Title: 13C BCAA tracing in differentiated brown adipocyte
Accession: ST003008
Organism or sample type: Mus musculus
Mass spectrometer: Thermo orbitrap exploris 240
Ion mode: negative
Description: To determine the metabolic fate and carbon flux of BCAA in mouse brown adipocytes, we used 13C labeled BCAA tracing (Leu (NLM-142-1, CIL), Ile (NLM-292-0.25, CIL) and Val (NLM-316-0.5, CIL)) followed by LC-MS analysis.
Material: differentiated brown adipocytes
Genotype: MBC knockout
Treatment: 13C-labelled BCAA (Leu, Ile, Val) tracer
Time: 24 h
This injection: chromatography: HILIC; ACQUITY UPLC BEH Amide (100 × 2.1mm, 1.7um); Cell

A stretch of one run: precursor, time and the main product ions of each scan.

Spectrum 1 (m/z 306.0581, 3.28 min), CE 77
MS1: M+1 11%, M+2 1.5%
61.9884 100

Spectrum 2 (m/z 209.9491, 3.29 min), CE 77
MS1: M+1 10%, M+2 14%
61.9884 100
209.9491 24

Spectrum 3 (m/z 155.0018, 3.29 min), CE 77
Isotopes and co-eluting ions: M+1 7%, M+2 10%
41.9586 9
41.9986 7
59.0139 100
61.9884 65
94.9251 100
96.9223 47
96.9603 22
112.9235 11

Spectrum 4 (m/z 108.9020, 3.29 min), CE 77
72.9432 3
74.9388 3
79.0527 3
95.0252 3
108.9020 100

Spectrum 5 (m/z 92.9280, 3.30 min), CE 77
92.9281 100
93.0095 2

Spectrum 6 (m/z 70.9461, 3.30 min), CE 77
40.7867 3
41.0033 3
43.0190 3
43.2565 3
43.6931 3
44.0486 3
48.4038 3
53.2922 3
58.3538 3
67.3952 3
67.6050 3
70.9461 100

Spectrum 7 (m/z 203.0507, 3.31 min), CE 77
68.9639 40
91.9497 39
94.9252 66
144.8700 100
158.0614 61
159.8508 43
191.7944 42

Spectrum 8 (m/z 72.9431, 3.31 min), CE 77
44.9983 18
52.6710 3
53.5483 3
61.5747 4
70.5277 3
72.9432 100

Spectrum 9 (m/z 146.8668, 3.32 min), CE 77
61.9884 57
74.9403 3
146.8669 100

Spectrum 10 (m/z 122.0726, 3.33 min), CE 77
41.9986 2
46.0016 9
61.9884 16
75.0637 41
79.9574 22
94.0300 1
94.9809 9
122.0726 100

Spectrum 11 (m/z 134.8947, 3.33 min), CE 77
66.0098 2
99.9258 11
108.0317 1
109.9421 2
134.8948 100

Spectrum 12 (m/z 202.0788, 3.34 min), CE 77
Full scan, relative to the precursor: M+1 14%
47.0430 20
92.9281 28
94.9251 100
96.9222 40
144.8701 94
158.0613 32

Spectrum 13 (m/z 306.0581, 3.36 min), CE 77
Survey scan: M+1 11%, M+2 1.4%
61.9884 100

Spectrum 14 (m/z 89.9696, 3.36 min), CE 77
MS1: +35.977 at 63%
42.5016 26
51.1961 28
67.4484 25
72.9433 100
80.5337 26

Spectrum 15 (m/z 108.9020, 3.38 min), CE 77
50.9034 6
72.9433 15
89.1067 8
108.9021 100

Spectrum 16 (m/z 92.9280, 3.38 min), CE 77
65.0145 1
92.9280 100

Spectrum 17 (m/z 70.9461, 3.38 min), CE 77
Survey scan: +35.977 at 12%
41.0033 7
43.0189 3
45.0110 2
47.8648 2
50.6631 3
54.2678 3
56.7440 2
62.8130 2
64.9585 3
70.9461 100

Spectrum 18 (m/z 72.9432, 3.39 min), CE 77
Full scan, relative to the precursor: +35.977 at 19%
42.0380 3
44.6634 3
44.9982 20
48.4608 3
49.7153 2
53.0618 2
54.1532 3
70.1790 2
72.9432 100

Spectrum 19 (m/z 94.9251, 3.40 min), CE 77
67.0302 1
79.9575 2
94.9251 100

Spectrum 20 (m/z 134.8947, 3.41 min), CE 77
65.0145 1
66.0098 2
99.9258 10
100.9257 1
108.0396 1
109.9421 1
134.8947 100

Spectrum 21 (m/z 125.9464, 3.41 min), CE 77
41.0146 21
41.9986 24
65.9986 26
70.9461 50
72.9432 100
84.0752 10
95.9523 18

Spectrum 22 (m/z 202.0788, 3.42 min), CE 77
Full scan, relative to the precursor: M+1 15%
46.9144 32
72.0858 26
92.9284 36
94.9252 100
108.1157 31
126.0821 26
129.9442 27
194.0947 27

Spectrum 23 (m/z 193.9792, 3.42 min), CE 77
70.9461 100
85.0408 8
87.9726 31
97.0410 4
166.0624 5

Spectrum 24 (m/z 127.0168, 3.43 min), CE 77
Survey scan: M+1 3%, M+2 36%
40.0535 60
41.9986 100
43.9588 47
53.0748 56
55.0191 94
112.9702 54
127.0153 75

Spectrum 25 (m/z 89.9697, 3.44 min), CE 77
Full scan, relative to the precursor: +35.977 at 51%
44.0223 54
72.9432 100

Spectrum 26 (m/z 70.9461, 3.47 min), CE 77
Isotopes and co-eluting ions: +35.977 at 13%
41.0033 5
43.0189 4
49.5621 2
49.6222 2
68.7674 3
70.9461 100

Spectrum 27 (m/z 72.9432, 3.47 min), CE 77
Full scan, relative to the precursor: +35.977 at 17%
44.9982 19
46.3848 4
55.4592 4
58.8518 3
59.0461 3
72.9432 100

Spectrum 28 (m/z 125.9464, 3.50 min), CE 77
41.0146 28
41.9986 41
50.9213 11
70.0388 12
70.9462 45
72.9431 100

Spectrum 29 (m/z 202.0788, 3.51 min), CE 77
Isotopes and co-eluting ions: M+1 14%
59.0139 84
76.9160 61
94.9251 100
118.9855 53
121.0888 62

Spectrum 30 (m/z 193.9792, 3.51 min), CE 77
70.9461 100
73.9161 3
85.0409 11
87.9726 32
95.9709 4
166.0629 4

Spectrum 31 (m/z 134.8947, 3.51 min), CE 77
65.0146 1
66.0097 2
66.8894 1
92.0255 2
99.9258 11
108.0399 1
109.9422 1
114.0327 1
134.8948 100

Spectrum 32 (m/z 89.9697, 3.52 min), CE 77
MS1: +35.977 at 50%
43.0189 40
44.0224 89
72.9433 100

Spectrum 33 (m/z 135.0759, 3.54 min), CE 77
65.0147 8
66.0098 16
83.9203 6
99.9258 97
100.1061 5
107.0367 7
108.0316 5
108.0396 8
109.9422 19
135.0760 100

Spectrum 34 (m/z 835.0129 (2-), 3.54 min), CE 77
193.9791 84
195.9761 93
197.9732 56
248.9791 44
276.4792 30
301.9826 66
302.9811 63
303.9799 63
327.4850 32
328.4839 64
329.4828 99
330.4809 74
331.4799 44
354.9853 46
355.9836 42
356.9821 56
357.9797 27
407.9883 39
409.9853 100
410.9839 37
436.4867 42
460.9922 33
461.9917 45
462.9887 93
463.9868 55
464.9861 73
488.4917 36
489.4916 58
490.4894 62
491.4863 42
498.3255 31
498.9884 35
499.6553 35
515.9918 59
516.9916 43
517.9886 47

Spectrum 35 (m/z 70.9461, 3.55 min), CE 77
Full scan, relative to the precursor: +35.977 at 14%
41.0033 6
42.5489 3
47.0850 3
49.0061 3
53.2782 2
70.9461 100

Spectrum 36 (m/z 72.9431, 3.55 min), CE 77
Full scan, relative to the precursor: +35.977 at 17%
41.1032 5
44.6573 5
44.9982 24
48.7592 5
48.9517 4
54.1768 5
61.8646 5
71.1916 5
72.9431 100

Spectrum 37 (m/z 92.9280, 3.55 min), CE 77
41.9670 1
60.0251 1
92.9281 100

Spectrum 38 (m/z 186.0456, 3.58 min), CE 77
42.9997 30
67.9823 27
77.0962 30
90.8799 29
115.0212 100
125.0977 76

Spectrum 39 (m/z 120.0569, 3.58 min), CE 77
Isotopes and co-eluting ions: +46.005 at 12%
47.9051 5
48.9124 5
61.9883 50
65.0147 7
71.0138 7
75.0638 7
79.9574 41
91.0588 7
106.0839 6
120.0570 100

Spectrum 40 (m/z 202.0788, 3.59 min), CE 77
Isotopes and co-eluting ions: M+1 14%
52.9959 100
55.7624 76
56.4696 83
94.9250 97
119.7999 81
125.1285 85
134.7672 82
141.5951 94
